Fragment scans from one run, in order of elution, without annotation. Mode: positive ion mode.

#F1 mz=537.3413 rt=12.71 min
537.3416	100
282.2806	11
190.9018	10
158.9618	9
355.0651	7
368.0909	6
190.9748	6
289.1245	6
274.8002	6
373.0952	6

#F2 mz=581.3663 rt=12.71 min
581.3651	100
579.5447	20
310.3107	18
190.9038	12
311.3159	11
80.9491	10
282.2747	9
284.8183	8
414.1797	8
85.1014	7

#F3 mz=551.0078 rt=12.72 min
537.0021	100
296.2631	56
383.2092	54
190.9070	44
202.9016	43
117.9592	43
214.8899	43
503.2766	42
529.0150	42
402.7300	41

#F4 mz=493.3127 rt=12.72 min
493.3170	100
433.1780	8
284.8120	7
97.0674	5
131.0740	5
432.1904	5
163.0040	5
237.8856	5
248.7821	5
431.7894	5

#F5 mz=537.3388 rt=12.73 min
537.3394	100
282.2769	14
247.0981	9
190.9017	7
89.0603	6
195.1012	6
135.1158	5
141.0216	5
198.9816	5
371.0507	5

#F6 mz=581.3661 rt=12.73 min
581.3642	100
282.2831	11
579.5523	10
579.3480	9
296.2576	9
299.3084	9
249.0818	8
323.1998	7
204.1042	6
246.1079	6

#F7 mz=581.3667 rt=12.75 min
581.3696	100
296.2556	12
579.5436	11
324.2849	7
497.6936	6
310.3077	5
332.8939	5
142.0750	5
171.0657	5
579.4196	5

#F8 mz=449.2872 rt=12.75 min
449.2888	100
447.3388	19
149.0245	14
223.1348	10
265.1164	8
297.1380	7
107.9681	7
284.8161	6
184.8875	6
447.2579	6

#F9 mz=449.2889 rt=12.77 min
449.2873	100
447.3447	15
207.0497	10
407.2998	7
262.8997	7
141.1691	6
149.0733	6
281.1097	6
161.0155	5
334.2074	5

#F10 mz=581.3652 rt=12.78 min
581.3672	100
579.5559	14
296.2611	9
282.2801	8
308.2915	8
280.2571	7
82.9415	6
306.2562	6
313.2945	6
535.5298	5

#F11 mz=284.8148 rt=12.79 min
261.8954	100
238.8793	53
243.8900	48
215.8857	46
279.9025	31
281.8953	30
251.9105	27
239.8778	25
233.8951	25
235.9013	21

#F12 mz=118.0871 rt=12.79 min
118.0878	100
76.9330	14
104.9386	11
75.0549	7

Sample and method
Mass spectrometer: maXis 4G
Study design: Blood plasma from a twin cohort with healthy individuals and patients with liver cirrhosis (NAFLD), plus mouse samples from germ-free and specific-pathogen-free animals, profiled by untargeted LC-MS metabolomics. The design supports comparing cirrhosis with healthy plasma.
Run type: blank
Data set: Nobel twin study blood plasma
Tags: blood, serum, twins, NAFLD, Cirrhosis
